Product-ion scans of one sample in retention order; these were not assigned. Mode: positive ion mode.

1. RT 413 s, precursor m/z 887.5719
887.569:69 885.558:100 869.564:5 825.529:4 593.274:3 577.267:5 576.268:27 575.264:61 547.268:7 516.247:8 515.242:16 473.230:6 459.219:3 184.054:3

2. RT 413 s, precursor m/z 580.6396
580.639:100 578.617:4 578.443:3 562.624:5 352.389:5 337.150:2 324.351:15 300.313:3 297.322:3 296.320:15 268.287:6 267.117:2 208.188:4 184.056:3

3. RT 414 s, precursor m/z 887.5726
887.569:56 885.557:100 870.562:4 869.563:5 827.549:4 825.536:4 577.268:5 576.267:28 575.264:64 547.270:10 516.245:6 515.242:21 487.242:3 473.230:6

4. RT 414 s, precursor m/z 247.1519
189.096:3 165.092:13 148.065:25 125.064:5 124.062:100 107.034:8

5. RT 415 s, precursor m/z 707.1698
707.170:100 431.076:5 373.089:6 361.017:8 360.022:5 359.022:7 357.060:15 356.061:9 355.061:12 301.049:5 300.053:5 299.051:5 223.047:6 184.054:59

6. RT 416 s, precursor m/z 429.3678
429.367:100 412.360:8 411.355:23 393.344:7 253.181:6 175.092:13 159.094:7 157.078:6 147.094:8 135.093:8 109.074:7 107.057:6 95.056:8 81.039:5

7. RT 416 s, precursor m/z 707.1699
707.170:100 361.015:8 360.023:6 359.022:8 358.060:5 357.060:17 356.063:13 355.060:12 300.051:6 299.052:6 284.999:5 223.046:7 185.057:6 184.054:53

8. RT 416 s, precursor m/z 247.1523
165.092:10 148.064:26 125.062:5 124.062:100 107.032:8

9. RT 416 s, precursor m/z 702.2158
429.084:23 371.093:23 360.022:15 359.021:38 357.058:18 356.065:37 355.062:97 341.010:13 300.050:12 299.051:40 284.998:30 225.026:15 223.047:44 184.054:100

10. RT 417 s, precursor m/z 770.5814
591.515:27 590.513:64 573.510:21 572.503:36 560.506:18 392.344:20 376.312:23 308.246:38 300.277:21 291.236:28 290.236:100 278.236:46 184.054:31 181.139:24

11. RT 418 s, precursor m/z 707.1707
707.172:54 361.017:6 359.021:7 357.060:12 356.064:11 355.060:9 300.052:6 299.053:8 284.998:6 225.034:6 224.049:7 223.049:6 185.056:5 184.054:100

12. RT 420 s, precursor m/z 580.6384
580.638:100 578.667:5 578.567:3 577.434:3 563.624:4 562.626:6 352.381:6 325.357:7 324.353:22 311.287:4 297.319:7 296.320:22 268.287:14 208.186:2

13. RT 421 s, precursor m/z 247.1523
189.096:3 165.093:7 148.065:21 125.065:11 124.061:100 107.032:8 88.046:2 83.029:3

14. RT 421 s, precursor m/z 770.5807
752.565:18 591.524:16 590.513:76 574.519:16 572.503:46 376.313:27 308.248:45 300.278:21 291.238:21 290.238:100 278.233:33 273.207:30 184.055:72 181.138:19

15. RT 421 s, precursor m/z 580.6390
580.638:100 578.651:4 578.621:3 563.633:4 562.622:7 352.384:5 328.345:3 325.360:3 324.354:13 300.309:3 297.327:4 296.322:12 268.287:6 209.061:2

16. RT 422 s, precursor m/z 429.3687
429.367:100 412.360:13 411.355:26 393.343:18 175.091:25 173.113:13 159.095:16 157.078:12 147.094:16 109.074:15 107.057:15 97.072:13 95.056:22 81.038:15

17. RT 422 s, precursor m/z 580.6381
580.640:100 578.649:3 563.630:4 562.624:6 353.388:2 352.387:6 325.358:5 324.353:20 300.324:2 297.324:4 296.318:18 283.254:2 268.285:7

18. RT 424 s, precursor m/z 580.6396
580.639:100 578.650:5 563.631:3 562.631:8 535.264:3 353.388:3 352.384:7 325.356:7 324.352:19 300.315:5 297.318:6 296.321:22 268.287:3 175.092:2

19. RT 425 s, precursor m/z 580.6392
580.638:100 578.627:4 577.312:3 563.629:5 562.626:9 352.386:8 328.349:3 325.355:3 324.354:29 297.324:7 296.319:24 269.289:2 268.287:7 83.056:3

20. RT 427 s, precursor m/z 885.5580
885.558:100 869.567:4 827.550:2 826.537:2 825.536:4 593.277:2 576.266:18 575.264:44 548.273:2 547.271:6 516.243:4 515.241:12 473.231:3 459.217:4

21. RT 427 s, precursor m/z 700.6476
700.648:10 683.639:28 682.634:38 680.651:11 664.623:20 646.615:13 355.059:10 301.286:11 300.280:25 283.269:16 282.268:65 265.242:20 264.256:36 184.054:100

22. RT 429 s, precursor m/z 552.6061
552.607:100 550.629:8 535.599:5 534.595:8 301.319:1 300.316:6 298.328:1 297.323:14 296.320:64 282.303:2 268.287:2

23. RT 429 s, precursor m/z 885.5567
885.556:100 869.569:3 827.555:2 825.535:2 722.625:2 593.272:3 577.265:2 576.268:13 575.263:32 547.268:4 517.249:2 516.246:3 515.242:10 473.237:2

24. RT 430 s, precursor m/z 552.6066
552.605:100 550.626:9 535.599:3 534.596:8 301.320:2 300.313:5 298.327:2 297.322:14 296.320:61 282.304:3 268.285:2

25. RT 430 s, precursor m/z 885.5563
885.557:100 869.565:2 827.553:3 826.544:2 825.537:2 722.627:2 577.275:2 576.265:11 575.263:27 547.266:6 516.239:2 515.243:6 473.230:2 459.214:2

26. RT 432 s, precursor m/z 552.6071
552.607:100 550.627:8 535.599:5 534.595:9 324.350:1 300.314:6 298.327:1 297.324:13 296.320:57 282.304:2 268.289:1

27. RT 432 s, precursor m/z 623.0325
623.032:100 620.709:6 558.016:29 541.006:10 540.004:96 477.985:33 475.991:20 457.980:7 455.984:17 415.965:13 413.970:12 393.964:18 351.952:8 331.944:8

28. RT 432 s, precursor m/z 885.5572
885.557:100 883.712:2 827.546:3 826.529:2 825.543:3 722.634:2 593.269:2 576.268:7 575.264:24 548.270:2 547.264:4 516.241:2 515.241:4 487.248:2

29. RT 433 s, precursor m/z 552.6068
552.606:100 550.627:9 535.598:5 534.596:10 324.354:2 301.320:2 300.315:7 297.324:15 296.320:65 282.303:3 268.286:2

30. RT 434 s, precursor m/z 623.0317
623.031:100 620.706:7 558.015:28 541.006:11 540.004:96 477.985:38 475.990:20 455.983:20 415.967:15 413.971:18 393.965:21 351.953:9 331.944:12 289.930:7

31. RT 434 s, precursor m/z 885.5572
885.557:100 869.559:1 828.557:2 827.554:4 825.537:3 722.632:2 593.274:2 577.270:1 576.267:5 575.264:20 548.277:1 547.266:4 516.247:2 515.242:4

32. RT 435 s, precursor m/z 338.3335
338.335:76 336.179:28 279.109:29 256.249:100 135.090:30 114.065:55 109.075:55 107.060:42 102.063:52 95.057:27

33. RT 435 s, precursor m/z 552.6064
552.606:100 550.626:9 535.601:4 534.595:7 301.319:1 300.316:7 298.329:2 297.323:14 296.320:60 282.304:2 268.287:2

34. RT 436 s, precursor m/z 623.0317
623.032:100 620.706:8 558.015:29 541.006:10 540.004:85 477.986:31 475.990:19 455.983:17 415.966:10 413.970:11 393.963:20 351.951:7 331.944:10 289.930:5

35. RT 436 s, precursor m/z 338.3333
338.336:100 336.178:55 303.298:64 296.319:56 256.249:96 144.112:58 135.096:52 121.078:41 111.089:49 111.055:67 107.056:43 100.048:59 97.072:42 83.055:63

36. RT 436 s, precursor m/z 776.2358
429.082:17 371.093:33 360.022:17 359.021:37 357.059:20 356.061:32 355.061:100 300.051:13 299.050:44 297.071:11 284.997:14 281.041:10 223.047:32 184.054:16

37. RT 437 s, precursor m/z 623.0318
623.032:86 620.708:6 558.014:32 541.009:10 540.004:100 477.985:40 475.990:22 455.983:20 415.966:12 413.970:14 393.963:23 351.951:10 331.944:13 289.932:6

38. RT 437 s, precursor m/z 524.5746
524.574:100 522.594:19 522.464:7 507.567:4 506.563:11 301.316:1 300.315:3 297.323:8 296.320:37 273.285:1 272.283:4 270.301:1 269.290:7 268.287:31

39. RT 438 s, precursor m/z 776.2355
429.084:20 371.093:32 360.023:13 359.021:42 357.059:20 356.061:32 355.060:100 300.050:10 299.050:54 297.070:12 284.997:23 225.026:14 223.047:23 184.054:18

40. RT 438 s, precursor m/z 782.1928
782.191:100 723.631:15 722.630:19 430.086:6 373.093:6 361.019:9 358.058:14 357.059:24 356.062:14 355.059:11 301.048:7 300.053:6 286.996:6 223.046:7

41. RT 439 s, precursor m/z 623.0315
623.031:100 620.707:9 558.015:26 541.007:7 540.005:86 477.986:27 475.991:20 457.979:7 455.983:18 415.965:11 413.971:12 393.965:20 351.951:10 331.944:10

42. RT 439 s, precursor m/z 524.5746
524.575:100 522.594:22 522.466:7 507.567:3 506.563:8 300.313:2 297.323:10 296.320:32 282.306:2 273.284:1 272.284:4 269.293:10 268.286:35 254.269:2

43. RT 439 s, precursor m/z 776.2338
774.619:15 773.615:16 429.081:20 371.093:29 360.021:15 359.021:42 357.059:18 356.063:35 355.061:100 299.050:49 284.999:24 225.025:19 223.046:24 184.054:32

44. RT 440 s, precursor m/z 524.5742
524.574:100 522.595:19 522.465:11 507.566:5 506.565:9 300.316:3 297.323:7 296.319:34 282.305:1 273.284:1 272.282:2 270.298:2 269.290:7 268.286:33

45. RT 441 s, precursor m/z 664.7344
664.735:100 662.578:4 662.540:4 661.557:3 661.492:4 646.726:8 607.385:7 552.327:6 551.323:12 496.268:8 495.264:16 439.197:6 353.387:9 352.385:31

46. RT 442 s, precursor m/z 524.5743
524.574:100 522.595:21 522.464:13 507.563:4 506.563:10 300.314:2 297.324:6 296.320:37 282.305:2 273.286:2 272.281:3 269.290:7 268.287:33 254.273:1

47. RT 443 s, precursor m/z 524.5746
524.574:100 522.593:22 522.465:12 507.567:5 506.562:10 300.317:4 298.326:2 297.322:10 296.320:39 282.306:1 272.284:5 269.289:7 268.287:42 254.270:1

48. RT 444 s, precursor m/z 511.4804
509.581:65 508.578:100 476.443:7 458.428:4 433.436:6 416.427:9 415.424:17 283.249:10 256.250:13 149.111:9 135.093:23 123.089:5 121.075:18 109.073:6

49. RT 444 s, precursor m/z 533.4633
533.464:100 531.446:5 531.386:5 531.361:4 531.314:2 530.472:2 505.373:2 491.464:2 490.460:6 284.324:4 208.189:2 123.015:2 85.070:2 81.040:2

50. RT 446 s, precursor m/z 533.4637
533.463:100 531.511:2 531.436:6 531.380:7 531.338:5 530.466:3 518.532:2 490.456:7 284.320:9 284.282:2 233.099:2 95.055:3 83.054:3

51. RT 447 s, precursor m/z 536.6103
536.611:100 534.466:12 533.464:21 478.498:1 311.287:2 296.320:2 284.320:2 284.281:5 283.250:2 282.305:1 282.267:1 264.253:1 256.248:4 208.188:3

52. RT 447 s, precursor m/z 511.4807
509.581:55 508.579:100 476.440:5 433.435:5 415.427:16 283.252:12 256.250:12 149.109:6 135.093:17 123.090:4 121.075:13 107.058:4 95.056:5 81.038:4

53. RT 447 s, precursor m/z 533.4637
533.462:100 531.453:7 531.394:6 531.349:2 530.502:2 505.362:2 490.459:5 478.493:2 333.159:2 284.320:6 284.283:2 282.269:4 154.101:2 119.062:2

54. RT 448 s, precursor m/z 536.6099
536.611:100 534.466:12 534.405:1 533.463:19 490.456:1 478.492:2 311.285:1 284.317:3 284.282:2 283.252:1 282.303:1 282.266:3 256.251:2 208.189:1

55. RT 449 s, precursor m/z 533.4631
533.463:100 531.463:7 531.391:11 531.342:3 531.298:3 530.533:4 530.479:4 530.332:3 490.453:7 284.317:7 284.284:5 264.257:3 123.018:2 85.070:3

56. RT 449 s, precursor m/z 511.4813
509.582:46 508.579:100 476.442:3 416.424:3 415.424:8 283.252:13 256.289:3 256.251:13 149.109:7 135.092:10 122.079:4 121.075:11 109.075:4 81.038:5

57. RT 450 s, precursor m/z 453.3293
453.325:7 451.335:6 451.234:7 408.450:7 380.424:8 267.113:5 223.080:5 187.017:100 149.035:7 109.070:6

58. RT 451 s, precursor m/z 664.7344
664.731:100 662.591:4 662.534:3 661.573:7 661.484:3 647.724:3 646.724:6 607.385:2 552.343:3 551.324:9 495.264:10 439.197:4 353.390:11 352.384:26

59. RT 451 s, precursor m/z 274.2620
274.260:100 256.249:6 230.234:13 155.058:5 106.060:6 100.047:12 88.045:12

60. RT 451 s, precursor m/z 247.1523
165.092:10 149.072:4 148.065:32 125.065:10 124.061:100 107.033:11 83.030:5

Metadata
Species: Trachymyrmex septentrionalis and its fungal garden
MS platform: impact HD
Sample: latitude and longitude as deposited: 34.92 N, 79.35 W; material: fungus garden; extract: dichloromethane:methanol 2:1; chamber: top
Data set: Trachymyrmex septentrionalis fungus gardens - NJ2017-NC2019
